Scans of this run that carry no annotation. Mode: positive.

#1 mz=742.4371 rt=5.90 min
(115.0875, 57)  (185.1276, 42)  (187.1438, 16)  (198.1239, 44)  (226.1177, 100)  (227.1185, 11)  (309.1520, 22)  (327.1631, 14)  (384.3133, 8)  (472.2750, 9)

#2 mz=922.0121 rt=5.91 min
(102.0606, 3)  (115.0880, 12)  (216.1459, 3)  (369.1526, 3)  (412.2938, 3)  (432.1412, 3)  (549.2169, 3)  (566.1389, 4)  (836.3746, 3)  (922.0104, 100)

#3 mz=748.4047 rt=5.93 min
(102.0571, 23)  (115.0859, 14)  (211.1134, 11)  (226.1165, 45)  (485.7065, 14)  (726.3828, 23)  (726.8951, 19)  (739.4043, 12)  (739.8952, 15)  (748.4078, 100)

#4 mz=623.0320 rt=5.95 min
(331.9536, 14)  (393.9699, 22)  (413.9749, 15)  (415.9697, 11)  (455.9842, 20)  (475.9934, 23)  (477.9893, 38)  (540.0052, 99)  (558.0158, 32)  (623.0312, 100)

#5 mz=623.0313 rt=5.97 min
(331.9533, 13)  (393.9698, 24)  (413.9754, 12)  (415.9716, 16)  (455.9858, 23)  (475.9937, 21)  (477.9891, 38)  (540.0051, 100)  (558.0167, 33)  (623.0325, 90)

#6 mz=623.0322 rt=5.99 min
(331.9539, 13)  (393.9699, 20)  (413.9749, 18)  (415.9708, 18)  (455.9884, 19)  (475.9917, 23)  (477.9880, 39)  (540.0056, 100)  (558.0157, 31)  (623.0318, 86)

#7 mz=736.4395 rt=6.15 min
(102.0568, 24)  (115.0872, 49)  (198.1235, 37)  (226.1184, 100)  (231.0953, 24)  (296.2927, 31)  (327.1687, 17)  (398.3234, 23)  (426.3204, 29)  (575.3170, 14)

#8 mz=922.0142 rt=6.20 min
(100.0516, 6)  (167.9182, 5)  (171.1132, 4)  (278.1294, 5)  (307.2304, 5)  (341.9263, 4)  (630.2625, 5)  (644.0264, 11)  (794.1935, 4)  (922.0120, 100)

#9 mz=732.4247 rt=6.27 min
(102.0569, 33)  (115.0878, 100)  (195.0036, 12)  (198.1277, 13)  (226.1175, 36)  (227.1279, 8)  (321.1486, 9)  (396.3106, 23)  (532.3674, 18)  (732.4344, 21)

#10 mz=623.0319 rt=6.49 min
(331.9534, 13)  (393.9701, 24)  (413.9764, 14)  (415.9731, 15)  (455.9885, 18)  (475.9940, 21)  (477.9894, 40)  (540.0067, 100)  (558.0184, 35)  (623.0322, 75)

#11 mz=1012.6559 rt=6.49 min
(227.1738, 35)  (326.2479, 16)  (328.2064, 84)  (441.2887, 100)  (442.2940, 34)  (554.3817, 63)  (555.3730, 18)  (653.4420, 20)  (685.4562, 39)  (686.4575, 33)

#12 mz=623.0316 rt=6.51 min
(331.9530, 13)  (393.9690, 21)  (413.9773, 14)  (415.9727, 13)  (455.9885, 19)  (475.9937, 24)  (477.9898, 38)  (540.0059, 100)  (558.0168, 31)  (623.0333, 76)

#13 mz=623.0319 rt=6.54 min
(393.9677, 25)  (413.9762, 17)  (415.9711, 17)  (455.9871, 21)  (475.9948, 27)  (477.9894, 40)  (540.0048, 100)  (541.0095, 13)  (558.0151, 39)  (623.0330, 82)

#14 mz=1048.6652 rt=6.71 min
(188.0358, 7)  (227.0584, 7)  (236.9306, 6)  (455.3113, 8)  (590.3852, 7)  (668.4756, 7)  (707.4416, 10)  (710.4445, 7)  (822.4796, 11)  (1048.6581, 100)

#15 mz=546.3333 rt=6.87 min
(174.0955, 5)  (263.0449, 8)  (274.2144, 6)  (319.0727, 6)  (319.1121, 51)  (320.1084, 9)  (375.1705, 100)  (376.1739, 22)  (431.2398, 8)  (509.2775, 13)

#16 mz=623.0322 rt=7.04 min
(331.9537, 18)  (393.9689, 30)  (413.9772, 16)  (415.9712, 15)  (455.9866, 22)  (475.9926, 27)  (477.9881, 44)  (540.0063, 100)  (558.0169, 30)  (623.0317, 92)

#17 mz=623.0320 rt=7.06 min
(331.9545, 11)  (393.9709, 27)  (413.9767, 16)  (415.9739, 14)  (455.9857, 22)  (475.9934, 27)  (477.9890, 38)  (540.0060, 100)  (558.0179, 33)  (623.0325, 82)

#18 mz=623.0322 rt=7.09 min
(331.9514, 18)  (393.9707, 22)  (413.9767, 16)  (415.9724, 16)  (455.9855, 22)  (475.9926, 29)  (477.9898, 42)  (540.0067, 100)  (558.0175, 37)  (623.0347, 85)

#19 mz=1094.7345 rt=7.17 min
(227.1722, 36)  (326.2366, 28)  (328.1831, 30)  (356.2439, 83)  (441.2679, 65)  (469.3282, 100)  (582.4105, 56)  (681.4764, 29)  (1060.5940, 46)  (1094.7227, 37)

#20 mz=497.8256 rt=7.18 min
(181.1590, 62)  (185.1651, 29)  (199.1786, 100)  (201.1236, 64)  (215.1039, 27)  (227.1742, 98)  (310.2019, 44)  (328.1881, 55)  (342.2023, 27)  (441.2744, 40)

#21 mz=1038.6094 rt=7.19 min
(227.1813, 5)  (459.2717, 6)  (466.2904, 6)  (656.4290, 7)  (685.4518, 6)  (1016.6428, 8)  (1020.5998, 7)  (1021.6044, 12)  (1034.6216, 6)  (1038.6064, 100)

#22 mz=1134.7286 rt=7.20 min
(356.2551, 10)  (391.2571, 4)  (469.3292, 10)  (746.5107, 5)  (779.4873, 17)  (780.4923, 8)  (818.4852, 25)  (819.5010, 10)  (1016.6547, 5)  (1134.7313, 100)

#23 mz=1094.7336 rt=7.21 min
(227.1751, 26)  (299.2318, 23)  (328.1881, 40)  (356.2413, 86)  (357.2458, 19)  (441.2689, 100)  (469.3269, 81)  (582.4128, 70)  (1060.5911, 20)  (1094.7271, 24)

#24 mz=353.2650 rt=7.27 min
(118.0715, 6)  (125.0994, 7)  (131.0030, 7)  (216.8763, 7)  (220.1514, 7)  (293.1849, 7)  (331.2117, 13)  (332.2226, 15)  (351.1437, 7)  (353.2634, 100)

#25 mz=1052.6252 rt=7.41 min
(441.2672, 8)  (685.4500, 8)  (710.4243, 10)  (1030.6603, 13)  (1031.6335, 17)  (1034.6282, 16)  (1035.6221, 14)  (1047.6201, 8)  (1048.6204, 8)  (1052.6263, 100)

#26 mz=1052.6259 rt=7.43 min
(227.1760, 5)  (369.1361, 5)  (441.2649, 6)  (711.4484, 6)  (729.4244, 9)  (1030.6470, 8)  (1034.6322, 11)  (1035.6306, 7)  (1048.6171, 8)  (1052.6256, 100)

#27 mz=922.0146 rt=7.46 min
(146.9385, 5)  (207.0595, 7)  (327.2535, 6)  (356.9110, 5)  (393.9608, 5)  (422.0768, 5)  (428.2512, 6)  (537.5032, 9)  (724.4486, 5)  (922.0203, 100)

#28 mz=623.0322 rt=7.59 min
(331.9526, 13)  (393.9694, 22)  (413.9760, 15)  (415.9731, 13)  (455.9838, 20)  (475.9921, 22)  (477.9877, 38)  (540.0048, 100)  (558.0180, 31)  (623.0314, 88)

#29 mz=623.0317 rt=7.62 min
(331.9539, 12)  (393.9698, 26)  (413.9769, 16)  (415.9714, 15)  (455.9840, 18)  (475.9932, 22)  (477.9881, 33)  (540.0047, 100)  (558.0173, 32)  (623.0321, 86)

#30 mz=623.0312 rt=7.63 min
(331.9523, 11)  (393.9688, 25)  (413.9754, 13)  (415.9704, 12)  (455.9856, 15)  (475.9943, 21)  (477.9890, 39)  (540.0054, 100)  (558.0162, 29)  (623.0307, 81)

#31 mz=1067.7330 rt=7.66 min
(227.1754, 100)  (245.1854, 51)  (338.2311, 42)  (369.1425, 39)  (582.4219, 45)  (685.4604, 70)  (686.4609, 39)  (724.4516, 39)  (729.4147, 50)  (1044.6813, 37)

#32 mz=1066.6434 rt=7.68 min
(356.2336, 9)  (387.1501, 8)  (697.4406, 9)  (724.4608, 10)  (1022.6718, 9)  (1022.7220, 8)  (1044.6819, 9)  (1046.6552, 9)  (1048.6237, 10)  (1066.6400, 100)

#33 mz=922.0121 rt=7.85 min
(305.2393, 6)  (371.1603, 6)  (442.2741, 7)  (445.2953, 7)  (469.3280, 7)  (523.4714, 37)  (524.4737, 22)  (790.0010, 7)  (794.6498, 7)  (922.0188, 100)

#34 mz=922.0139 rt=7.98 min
(165.0435, 6)  (351.0980, 6)  (362.7926, 6)  (363.9873, 8)  (470.2345, 6)  (523.4783, 13)  (561.2939, 7)  (643.4384, 6)  (789.9875, 7)  (922.0060, 100)

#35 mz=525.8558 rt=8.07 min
(199.1806, 62)  (201.1236, 58)  (227.1755, 100)  (229.1180, 18)  (237.2215, 62)  (328.1834, 56)  (342.1989, 31)  (366.2612, 24)  (384.2708, 19)  (441.2766, 21)

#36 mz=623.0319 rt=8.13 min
(331.9533, 13)  (393.9697, 26)  (413.9754, 14)  (415.9706, 16)  (455.9864, 20)  (475.9945, 25)  (477.9919, 40)  (540.0072, 100)  (558.0165, 32)  (623.0318, 89)

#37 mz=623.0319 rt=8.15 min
(393.9698, 34)  (413.9780, 15)  (415.9751, 16)  (455.9865, 19)  (475.9927, 30)  (477.9873, 46)  (540.0065, 100)  (541.0069, 15)  (558.0174, 31)  (623.0327, 85)

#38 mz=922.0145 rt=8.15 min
(130.1231, 5)  (207.9846, 7)  (286.8210, 5)  (345.3139, 6)  (523.4755, 20)  (551.4970, 7)  (552.4811, 6)  (552.5215, 6)  (744.9706, 6)  (922.0142, 100)

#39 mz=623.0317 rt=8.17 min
(331.9523, 13)  (393.9697, 26)  (413.9756, 16)  (415.9717, 12)  (455.9869, 18)  (475.9924, 25)  (477.9897, 40)  (540.0068, 100)  (558.0161, 33)  (623.0324, 79)

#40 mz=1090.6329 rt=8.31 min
(103.0387, 19)  (226.0478, 25)  (244.0565, 20)  (286.0661, 58)  (334.0684, 47)  (352.0778, 54)  (370.0934, 58)  (388.1020, 100)  (532.1418, 18)  (550.1552, 35)

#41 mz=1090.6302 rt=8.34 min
(226.0438, 19)  (286.0674, 61)  (334.0672, 20)  (352.0782, 50)  (370.0871, 40)  (388.1017, 100)  (389.1056, 19)  (448.1278, 23)  (496.1179, 22)  (514.1272, 31)

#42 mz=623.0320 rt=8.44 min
(331.9540, 14)  (393.9723, 25)  (413.9736, 15)  (455.9863, 21)  (475.9921, 18)  (477.9885, 39)  (540.0062, 100)  (541.0115, 13)  (558.0169, 34)  (623.0322, 96)

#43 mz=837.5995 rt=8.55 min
(109.1070, 9)  (129.1073, 9)  (137.1333, 9)  (284.0881, 8)  (301.1156, 24)  (301.1476, 9)  (316.9012, 12)  (537.4862, 100)  (538.4930, 44)  (539.4911, 8)

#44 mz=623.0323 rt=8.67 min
(393.9702, 26)  (413.9779, 19)  (415.9704, 21)  (455.9857, 23)  (475.9943, 26)  (477.9886, 41)  (540.0056, 100)  (541.0103, 17)  (558.0164, 36)  (623.0315, 85)

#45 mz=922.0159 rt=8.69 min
(95.0870, 4)  (190.9073, 11)  (198.9833, 6)  (269.1411, 5)  (342.7574, 5)  (523.4494, 5)  (537.4799, 11)  (753.5079, 8)  (754.4621, 5)  (922.0126, 100)

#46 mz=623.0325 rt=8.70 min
(393.9695, 25)  (413.9785, 16)  (415.9733, 15)  (455.9861, 22)  (475.9912, 27)  (477.9886, 42)  (540.0052, 100)  (541.0098, 15)  (558.0161, 33)  (623.0323, 74)

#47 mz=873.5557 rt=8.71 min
(272.2291, 3)  (285.2378, 4)  (300.2661, 4)  (509.4532, 4)  (510.4643, 3)  (527.2869, 3)  (631.3350, 12)  (645.3088, 3)  (645.3627, 9)  (873.5575, 100)

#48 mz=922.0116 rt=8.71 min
(415.1757, 100)  (416.1766, 46)  (471.2375, 69)  (472.2399, 52)  (527.2999, 82)  (528.3015, 60)  (564.2330, 19)  (581.2395, 15)  (582.2424, 15)  (922.0143, 53)

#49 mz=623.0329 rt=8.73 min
(393.9702, 20)  (413.9771, 13)  (415.9704, 14)  (455.9892, 18)  (475.9935, 23)  (477.9875, 34)  (540.0051, 94)  (541.0066, 14)  (558.0170, 31)  (623.0322, 100)

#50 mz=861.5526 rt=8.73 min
(219.1717, 11)  (415.1742, 100)  (416.1752, 20)  (471.2380, 69)  (472.2338, 20)  (527.2994, 63)  (528.2989, 15)  (563.2305, 18)  (581.2495, 13)  (619.2914, 10)

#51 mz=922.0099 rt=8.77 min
(379.1265, 7)  (415.1769, 16)  (416.1744, 6)  (471.2091, 7)  (471.2385, 7)  (472.2478, 10)  (527.3032, 13)  (528.3058, 6)  (529.3126, 8)  (922.0146, 100)

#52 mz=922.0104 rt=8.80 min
(95.0155, 7)  (133.0636, 6)  (231.0650, 6)  (257.2512, 8)  (415.1774, 14)  (471.2270, 6)  (537.4755, 11)  (582.2392, 7)  (753.4826, 15)  (922.0095, 100)

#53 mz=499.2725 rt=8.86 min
(121.1035, 5)  (124.0931, 7)  (157.0833, 7)  (193.0868, 5)  (219.1370, 5)  (284.8129, 6)  (295.0341, 5)  (311.1112, 5)  (349.1523, 5)  (499.2743, 100)

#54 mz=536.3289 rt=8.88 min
(253.0408, 98)  (254.0437, 11)  (271.0546, 7)  (282.2802, 12)  (309.1052, 100)  (310.1035, 21)  (327.1074, 10)  (365.1679, 90)  (366.1691, 18)  (421.2274, 10)

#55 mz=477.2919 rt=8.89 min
(95.0893, 6)  (123.0421, 8)  (147.1171, 14)  (177.0142, 10)  (253.0411, 100)  (254.0477, 14)  (271.0494, 17)  (309.1022, 46)  (327.1120, 7)  (365.1685, 9)

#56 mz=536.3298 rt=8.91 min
(253.0436, 77)  (254.0458, 13)  (282.2803, 39)  (283.2837, 9)  (309.1022, 100)  (327.1148, 7)  (365.1652, 60)  (366.1690, 15)  (383.1730, 7)  (499.2933, 8)

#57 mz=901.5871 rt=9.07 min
(195.0024, 4)  (299.2609, 2)  (313.2689, 4)  (314.2819, 2)  (538.4844, 2)  (645.3427, 10)  (646.3387, 3)  (659.3620, 6)  (660.3691, 3)  (901.5880, 100)

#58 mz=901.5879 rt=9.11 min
(195.0037, 5)  (285.2377, 2)  (299.2607, 2)  (300.2556, 3)  (631.3259, 3)  (645.3486, 7)  (646.3472, 2)  (659.3516, 3)  (731.4841, 2)  (901.5864, 100)

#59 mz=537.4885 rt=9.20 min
(253.0431, 38)  (281.2967, 20)  (282.2386, 9)  (282.2786, 100)  (299.3073, 13)  (309.1043, 41)  (336.8000, 15)  (365.1669, 16)  (381.7975, 9)  (408.7942, 10)

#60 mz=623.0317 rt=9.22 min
(289.9421, 15)  (393.9695, 20)  (413.9767, 18)  (415.9688, 15)  (455.9882, 24)  (475.9928, 27)  (477.9887, 42)  (540.0048, 100)  (558.0148, 39)  (623.0332, 84)

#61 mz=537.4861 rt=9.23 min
(253.0416, 20)  (254.0407, 11)  (281.2968, 13)  (282.2767, 100)  (283.2804, 30)  (299.3100, 13)  (309.1013, 12)  (365.1665, 17)  (381.7924, 21)  (397.7921, 11)

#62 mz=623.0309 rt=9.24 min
(331.9507, 16)  (393.9672, 32)  (413.9787, 18)  (415.9751, 16)  (455.9859, 17)  (475.9906, 19)  (477.9849, 42)  (540.0054, 100)  (558.0135, 33)  (623.0304, 86)

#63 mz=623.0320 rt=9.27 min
(331.9540, 13)  (393.9693, 29)  (413.9746, 16)  (415.9716, 19)  (455.9865, 22)  (475.9941, 21)  (477.9886, 38)  (540.0054, 100)  (558.0136, 30)  (623.0305, 79)

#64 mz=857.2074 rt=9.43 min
(101.0736, 11)  (223.0606, 12)  (285.0126, 10)  (355.0624, 16)  (356.0647, 19)  (357.0642, 16)  (359.0252, 10)  (361.0254, 9)  (855.2028, 100)  (857.2029, 76)

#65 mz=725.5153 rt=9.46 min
(237.1103, 9)  (469.2850, 15)  (497.3027, 8)  (537.4822, 15)  (551.5237, 9)  (552.5168, 11)  (647.4214, 11)  (685.4305, 8)  (723.4622, 8)  (725.5190, 100)

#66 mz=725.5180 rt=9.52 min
(285.2485, 9)  (323.1454, 10)  (469.2747, 22)  (470.2740, 10)  (495.2908, 7)  (497.3179, 22)  (537.4822, 9)  (552.3375, 8)  (686.4271, 9)  (725.5233, 100)

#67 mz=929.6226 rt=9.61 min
(137.0609, 4)  (209.0733, 5)  (252.1241, 4)  (325.1264, 7)  (383.2063, 4)  (645.3475, 17)  (646.3505, 4)  (667.0561, 4)  (687.3535, 5)  (929.6177, 100)

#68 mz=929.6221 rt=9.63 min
(139.1425, 8)  (299.2592, 17)  (365.0975, 8)  (381.1195, 8)  (539.5008, 7)  (587.5211, 8)  (615.5697, 8)  (645.3488, 21)  (687.4043, 7)  (929.6227, 100)

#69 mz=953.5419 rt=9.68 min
(163.1091, 23)  (415.1703, 25)  (563.2254, 100)  (564.2305, 43)  (619.2922, 64)  (620.2918, 18)  (675.3488, 35)  (676.3541, 21)  (731.4181, 36)  (732.4097, 19)

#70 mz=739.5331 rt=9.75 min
(198.9736, 25)  (216.9910, 9)  (243.0896, 8)  (299.2530, 9)  (314.2713, 8)  (483.2909, 32)  (497.3144, 15)  (551.4991, 7)  (566.5287, 8)  (739.5330, 100)

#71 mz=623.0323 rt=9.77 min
(331.9562, 12)  (351.9622, 12)  (393.9708, 30)  (413.9776, 11)  (455.9836, 22)  (475.9932, 23)  (477.9862, 51)  (540.0051, 100)  (558.0140, 29)  (623.0323, 92)

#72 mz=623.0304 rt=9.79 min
(331.9523, 23)  (393.9712, 35)  (413.9783, 21)  (415.9703, 23)  (475.9980, 23)  (477.9880, 48)  (540.0050, 100)  (541.0059, 15)  (558.0165, 26)  (623.0325, 67)

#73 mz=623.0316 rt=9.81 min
(331.9503, 23)  (393.9695, 28)  (413.9763, 31)  (415.9728, 19)  (455.9868, 30)  (475.9903, 29)  (477.9917, 40)  (540.0066, 99)  (558.0159, 42)  (623.0328, 100)

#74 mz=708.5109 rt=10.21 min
(439.1982, 15)  (495.2649, 78)  (496.2611, 27)  (551.3225, 100)  (552.3232, 33)  (553.3329, 9)  (607.3897, 61)  (608.3849, 20)  (663.4536, 38)  (664.4544, 26)

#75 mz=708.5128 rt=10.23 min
(439.2033, 18)  (495.2650, 86)  (496.2682, 26)  (551.3271, 100)  (552.3309, 30)  (607.3896, 71)  (608.3924, 30)  (609.3919, 8)  (663.4543, 42)  (664.4560, 21)

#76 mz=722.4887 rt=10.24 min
(439.2015, 8)  (495.2634, 37)  (496.2682, 13)  (551.3265, 37)  (552.3320, 12)  (607.3886, 27)  (608.3928, 10)  (663.4521, 13)  (664.4584, 5)  (685.4350, 100)

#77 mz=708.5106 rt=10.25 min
(439.2004, 16)  (495.2635, 86)  (496.2677, 27)  (551.3261, 100)  (552.3305, 36)  (553.3363, 7)  (607.3898, 77)  (608.3936, 31)  (663.4523, 44)  (664.4552, 22)

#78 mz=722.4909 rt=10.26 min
(439.2020, 7)  (495.2647, 37)  (496.2679, 13)  (551.3268, 37)  (552.3304, 15)  (607.3898, 28)  (608.3922, 14)  (663.4531, 13)  (664.4551, 6)  (685.4343, 100)

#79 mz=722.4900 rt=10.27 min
(439.2029, 8)  (495.2638, 37)  (496.2674, 14)  (551.3262, 36)  (552.3301, 13)  (607.3914, 23)  (608.3947, 12)  (663.4525, 11)  (685.4337, 100)  (686.4391, 5)

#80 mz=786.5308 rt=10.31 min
(123.0905, 12)  (124.0876, 100)  (125.0838, 16)  (143.0866, 7)  (311.1490, 10)  (495.2614, 12)  (551.3213, 8)  (559.5219, 7)  (563.4644, 14)  (607.3916, 19)

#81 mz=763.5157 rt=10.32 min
(98.0745, 15)  (101.0725, 100)  (195.0019, 14)  (198.9777, 8)  (204.1047, 9)  (209.0843, 12)  (219.1087, 13)  (222.9859, 8)  (330.0937, 8)  (552.3231, 16)

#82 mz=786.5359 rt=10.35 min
(123.0929, 11)  (124.0870, 100)  (125.0862, 15)  (184.9864, 8)  (237.1196, 8)  (495.2685, 10)  (496.2684, 9)  (563.4637, 13)  (607.3901, 9)  (663.4495, 8)

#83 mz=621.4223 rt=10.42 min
(393.9713, 26)  (455.9965, 20)  (456.9898, 15)  (475.9874, 22)  (477.9862, 46)  (540.0045, 100)  (558.0164, 31)  (559.5243, 31)  (560.5123, 27)  (563.4721, 21)

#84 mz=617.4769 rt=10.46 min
(132.9907, 7)  (209.0837, 4)  (239.1259, 4)  (261.0003, 6)  (291.9379, 5)  (540.0043, 6)  (559.5113, 100)  (560.5186, 43)  (561.5139, 13)  (615.5775, 12)

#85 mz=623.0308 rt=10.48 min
(415.9777, 19)  (475.9902, 11)  (477.9866, 44)  (540.0028, 85)  (555.2125, 10)  (558.0221, 29)  (560.5417, 12)  (563.4588, 18)  (621.3765, 11)  (623.0310, 100)

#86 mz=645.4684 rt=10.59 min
(123.0431, 7)  (239.9579, 6)  (241.0698, 6)  (287.1901, 10)  (383.2133, 7)  (577.4803, 100)  (578.4886, 34)  (579.4921, 7)  (587.5499, 7)  (643.4943, 8)

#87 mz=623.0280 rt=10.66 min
(331.9499, 19)  (393.9662, 16)  (413.9668, 17)  (415.9734, 28)  (455.9864, 29)  (475.9973, 32)  (477.9842, 61)  (540.0099, 76)  (558.0129, 42)  (623.0349, 100)

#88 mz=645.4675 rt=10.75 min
(123.0462, 9)  (194.0821, 5)  (205.0110, 6)  (223.1072, 6)  (299.2554, 7)  (321.2374, 7)  (577.4831, 100)  (578.4182, 7)  (578.4800, 60)  (579.4840, 10)

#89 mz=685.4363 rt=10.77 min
(223.0948, 10)  (237.0842, 6)  (265.1038, 8)  (309.1362, 6)  (331.1877, 5)  (337.1551, 6)  (411.0879, 5)  (451.2138, 5)  (559.5335, 10)  (685.4333, 100)

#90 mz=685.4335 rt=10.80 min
(123.0864, 6)  (162.9897, 5)  (179.0655, 5)  (197.0761, 5)  (283.1352, 4)  (287.0233, 6)  (356.9917, 5)  (411.0992, 4)  (415.2783, 4)  (685.4362, 100)

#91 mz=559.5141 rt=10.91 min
(123.0482, 6)  (132.9884, 7)  (157.0294, 7)  (181.0883, 7)  (255.0559, 6)  (276.1609, 5)  (323.1397, 7)  (393.2007, 5)  (464.2096, 6)  (559.5147, 100)

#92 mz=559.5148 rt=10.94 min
(102.0641, 10)  (191.0287, 9)  (193.0821, 6)  (195.1038, 7)  (209.0726, 7)  (256.9815, 7)  (264.9944, 7)  (269.0696, 6)  (341.1606, 6)  (559.5210, 100)

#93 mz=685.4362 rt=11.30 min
(181.0791, 8)  (191.0311, 9)  (219.0631, 6)  (235.1285, 8)  (279.1599, 6)  (343.1442, 6)  (343.2234, 14)  (393.2188, 6)  (441.0238, 6)  (685.4349, 100)

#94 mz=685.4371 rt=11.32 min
(158.9662, 6)  (195.0954, 5)  (217.1038, 7)  (237.1064, 6)  (308.9527, 5)  (323.0768, 5)  (355.1798, 6)  (406.1474, 5)  (531.3272, 5)  (685.4354, 100)

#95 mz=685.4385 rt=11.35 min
(104.9979, 6)  (123.0406, 6)  (177.1216, 7)  (198.9936, 6)  (203.0656, 13)  (239.0905, 12)  (311.1359, 9)  (379.1847, 6)  (561.2846, 6)  (685.4341, 100)

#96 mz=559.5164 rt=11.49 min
(158.9619, 6)  (177.0476, 7)  (190.0398, 6)  (195.0642, 7)  (204.0570, 9)  (210.9735, 6)  (311.0784, 7)  (365.2289, 6)  (413.1987, 7)  (559.5159, 100)

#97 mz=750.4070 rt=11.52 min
(709.3813, 100)  (710.3889, 36)  (711.3805, 48)  (712.3784, 17)  (713.3779, 5)

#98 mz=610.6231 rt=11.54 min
(123.0449, 8)  (281.2918, 25)  (282.2779, 85)  (283.2824, 23)  (299.3064, 38)  (309.3278, 17)  (310.3088, 100)  (311.3104, 13)  (327.3344, 43)  (565.5563, 9)

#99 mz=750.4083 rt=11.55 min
(693.3519, 5)  (709.3818, 100)  (710.3832, 37)  (711.3812, 47)  (712.3802, 13)

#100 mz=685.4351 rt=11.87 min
(175.0316, 10)  (223.0633, 7)  (224.0769, 7)  (226.9510, 6)  (303.1180, 6)  (309.1729, 7)  (351.1779, 7)  (369.1619, 6)  (381.1782, 7)  (685.4346, 100)

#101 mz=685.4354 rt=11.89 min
(209.0779, 13)  (249.0739, 7)  (283.0281, 6)  (285.0955, 7)  (295.1688, 7)  (297.0238, 9)  (319.1264, 7)  (353.2844, 7)  (619.5330, 11)  (685.4381, 100)

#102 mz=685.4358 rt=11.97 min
(134.0277, 6)  (176.0631, 8)  (189.0484, 6)  (227.9586, 5)  (229.0901, 6)  (263.0855, 7)  (322.1074, 5)  (619.5221, 18)  (620.5325, 16)  (685.4335, 100)

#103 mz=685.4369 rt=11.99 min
(217.0067, 7)  (269.1135, 12)  (279.1205, 11)  (305.0567, 9)  (331.2478, 7)  (378.1446, 7)  (379.2510, 8)  (619.5297, 45)  (620.5282, 13)  (685.4335, 100)

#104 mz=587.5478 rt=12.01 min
(109.0975, 4)  (158.9660, 4)  (217.0491, 5)  (231.0379, 4)  (238.1127, 4)  (261.0103, 4)  (267.1169, 6)  (319.1060, 4)  (519.2583, 6)  (587.5479, 100)

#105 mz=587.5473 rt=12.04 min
(107.9675, 6)  (123.0409, 10)  (137.1334, 5)  (172.0841, 5)  (175.0362, 5)  (184.9812, 7)  (187.0354, 5)  (252.0504, 5)  (252.0902, 5)  (587.5499, 100)

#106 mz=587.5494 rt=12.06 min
(174.0285, 5)  (197.0181, 5)  (197.1099, 5)  (203.0292, 7)  (211.1045, 5)  (244.0464, 6)  (381.1522, 6)  (384.9698, 5)  (585.5279, 5)  (587.5441, 100)

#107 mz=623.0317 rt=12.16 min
(373.9650, 13)  (393.9682, 23)  (415.9713, 23)  (455.9880, 23)  (457.9797, 10)  (475.9948, 26)  (477.9890, 38)  (540.0059, 100)  (558.0129, 27)  (623.0350, 74)

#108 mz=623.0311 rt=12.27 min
(289.9448, 14)  (331.9546, 13)  (393.9690, 21)  (413.9774, 15)  (455.9893, 27)  (475.9902, 18)  (477.9901, 40)  (540.0040, 85)  (558.0232, 29)  (623.0309, 100)

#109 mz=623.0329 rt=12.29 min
(393.9692, 16)  (413.9764, 13)  (415.9706, 13)  (455.9826, 17)  (475.9944, 28)  (477.9909, 47)  (540.0051, 100)  (541.0089, 14)  (558.0149, 22)  (623.0314, 83)

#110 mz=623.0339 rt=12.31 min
(331.9546, 13)  (393.9698, 24)  (413.9775, 18)  (415.9705, 18)  (455.9867, 22)  (475.9919, 20)  (477.9893, 41)  (540.0059, 100)  (558.0176, 32)  (623.0336, 71)

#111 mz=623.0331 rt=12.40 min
(331.9532, 13)  (393.9708, 24)  (413.9760, 15)  (415.9726, 19)  (455.9868, 22)  (475.9918, 23)  (477.9879, 39)  (540.0051, 100)  (558.0164, 33)  (623.0328, 94)

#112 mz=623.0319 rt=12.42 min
(331.9514, 13)  (393.9682, 22)  (415.9718, 14)  (455.9859, 21)  (475.9947, 22)  (477.9878, 46)  (540.0052, 100)  (541.0081, 13)  (558.0139, 36)  (623.0334, 97)

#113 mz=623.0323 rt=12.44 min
(331.9532, 15)  (393.9689, 26)  (413.9742, 16)  (415.9716, 19)  (455.9873, 20)  (475.9944, 24)  (477.9887, 43)  (540.0060, 100)  (558.0175, 34)  (623.0312, 82)

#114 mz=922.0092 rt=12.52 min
(250.9499, 5)  (602.0537, 3)  (622.0323, 11)  (705.9922, 9)  (754.1949, 4)  (789.9640, 4)  (898.9983, 4)  (901.0279, 4)  (902.1923, 3)  (922.0128, 100)

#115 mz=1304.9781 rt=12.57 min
(582.0145, 12)  (602.0266, 10)  (681.9514, 17)  (683.9505, 40)  (685.9531, 16)  (701.9599, 100)  (702.9656, 23)  (703.9631, 53)  (711.9608, 15)  (713.9576, 17)

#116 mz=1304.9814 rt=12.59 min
(582.0139, 10)  (602.0167, 11)  (681.9597, 16)  (683.9543, 41)  (685.9446, 13)  (701.9609, 100)  (702.9662, 15)  (703.9619, 47)  (704.9673, 9)  (711.9596, 14)

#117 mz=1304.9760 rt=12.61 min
(582.0071, 10)  (681.9503, 11)  (683.9511, 39)  (684.9594, 8)  (685.9528, 9)  (701.9625, 100)  (702.9678, 16)  (703.9628, 41)  (711.9625, 15)  (713.9536, 8)

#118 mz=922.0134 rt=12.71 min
(178.9744, 4)  (246.8580, 3)  (266.9126, 4)  (278.9091, 3)  (280.8926, 4)  (282.8812, 8)  (295.9155, 3)  (622.0320, 10)  (739.9929, 4)  (922.0095, 100)

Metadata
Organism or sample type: Bacillus subtilis
MS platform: maXis
Study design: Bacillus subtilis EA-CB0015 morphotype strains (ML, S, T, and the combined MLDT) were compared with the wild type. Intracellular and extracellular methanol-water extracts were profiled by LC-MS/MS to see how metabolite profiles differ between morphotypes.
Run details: genotype: morphotype T; strain: EA-CB0015
Project: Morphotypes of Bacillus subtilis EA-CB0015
